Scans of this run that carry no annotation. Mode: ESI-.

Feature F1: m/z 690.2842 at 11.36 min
m/z: 643.5752,642.5772,285.2627,284.2600
RA: 21.2,14.5,19.0,100.0

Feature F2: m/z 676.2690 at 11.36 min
m/z: 284.2593
RA: 100.0

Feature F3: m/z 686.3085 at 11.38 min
m/z: 641.5721,476.2729,312.2889
RA: 100.0,30.1,59.5

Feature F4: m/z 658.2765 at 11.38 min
m/z: 611.3286
RA: 100.0

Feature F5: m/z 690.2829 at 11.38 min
m/z: 644.5863,644.5771,642.5739,285.2604,284.2596,126.9059
RA: 4.8,5.0,8.9,7.5,100.0,6.0

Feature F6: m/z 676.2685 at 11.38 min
m/z: 126.9036
RA: 100.0

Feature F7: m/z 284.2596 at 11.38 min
m/z: 221.0658
RA: 100.0

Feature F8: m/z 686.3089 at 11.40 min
m/z: 642.5778,641.5714,312.3123,312.2896
RA: 19.1,100.0,19.5,29.3

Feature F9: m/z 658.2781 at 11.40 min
m/z: 284.2560
RA: 100.0

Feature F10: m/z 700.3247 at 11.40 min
m/z: 642.5766,642.5570,641.5678,560.2844,540.2713,516.2894,496.2847,477.2780,476.2753,313.2921,312.2904
RA: 28.9,16.0,52.6,7.9,17.0,16.8,7.6,16.6,7.4,17.5,100.0

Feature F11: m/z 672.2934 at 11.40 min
m/z: 489.2615,468.2512,398.2476,284.2595
RA: 52.3,67.0,43.2,100.0

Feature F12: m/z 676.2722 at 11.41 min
m/z: 126.9055
RA: 100.0

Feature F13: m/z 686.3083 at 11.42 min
m/z: 642.5781,641.5720,313.2825,312.2924
RA: 87.7,69.9,28.8,100.0

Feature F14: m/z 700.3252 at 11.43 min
m/z: 642.5764,641.5746,517.3006,516.2917,497.2812,496.2822,496.2640,476.2740,456.2736,313.2979,312.2910,312.2758,264.9919,264.9812
RA: 20.4,65.6,10.2,10.4,19.0,9.8,12.1,13.5,8.1,14.6,100.0,17.9,14.8,13.5

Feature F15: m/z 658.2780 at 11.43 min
m/z: 611.3210
RA: 100.0

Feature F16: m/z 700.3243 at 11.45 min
m/z: 654.5942,642.5764,641.5750,516.2858,496.2835,476.2752,456.2707,313.2972,312.2921,264.9910
RA: 8.8,20.8,72.8,26.8,9.2,22.0,21.8,21.8,100.0,26.2

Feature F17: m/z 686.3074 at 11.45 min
m/z: 641.5727,456.2623,313.2970,312.2919
RA: 90.6,29.2,22.2,100.0

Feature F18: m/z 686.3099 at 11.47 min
m/z: 642.5817,641.5706,496.2782,312.2917
RA: 38.5,100.0,33.9,95.4

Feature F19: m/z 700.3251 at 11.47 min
m/z: 642.5771,641.5723,540.2651,516.2833,497.2805,496.2746,477.2832,476.2771,456.2708,313.2942,312.2910,304.9968
RA: 29.1,66.6,7.6,15.6,8.2,16.4,13.9,42.0,10.9,14.6,100.0,8.2

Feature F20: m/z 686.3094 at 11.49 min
m/z: 642.5592,641.5753,476.2815,312.2910
RA: 34.4,48.0,29.6,100.0

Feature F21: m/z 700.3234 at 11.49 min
m/z: 642.5814,641.5764,516.2920,496.2904,477.2825,476.2756,456.2767,313.2951,312.2921
RA: 12.4,34.7,14.8,7.3,9.5,14.0,10.5,28.0,100.0

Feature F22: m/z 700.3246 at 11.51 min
m/z: 642.5794,641.5787,516.2852,496.2809,476.2782,314.2987,313.2939,312.2903,305.0008,264.9896
RA: 10.5,28.0,7.1,5.6,15.1,6.5,13.7,100.0,5.6,7.3

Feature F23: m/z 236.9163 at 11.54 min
m/z: 216.9089
RA: 100.0

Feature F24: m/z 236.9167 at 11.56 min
m/z: 219.9075
RA: 100.0

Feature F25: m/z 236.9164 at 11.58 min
m/z: 158.9395
RA: 100.0

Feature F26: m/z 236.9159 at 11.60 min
m/z: 216.9106
RA: 100.0

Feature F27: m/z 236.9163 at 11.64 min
m/z: 218.9053
RA: 100.0

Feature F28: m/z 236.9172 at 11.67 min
m/z: 216.9097
RA: 100.0

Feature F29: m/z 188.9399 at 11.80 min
m/z: 188.9390,126.9054
RA: 11.0,100.0

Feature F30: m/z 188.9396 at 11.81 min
m/z: 126.9046
RA: 100.0

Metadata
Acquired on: Bruker timsTOF
Run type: blank
Title: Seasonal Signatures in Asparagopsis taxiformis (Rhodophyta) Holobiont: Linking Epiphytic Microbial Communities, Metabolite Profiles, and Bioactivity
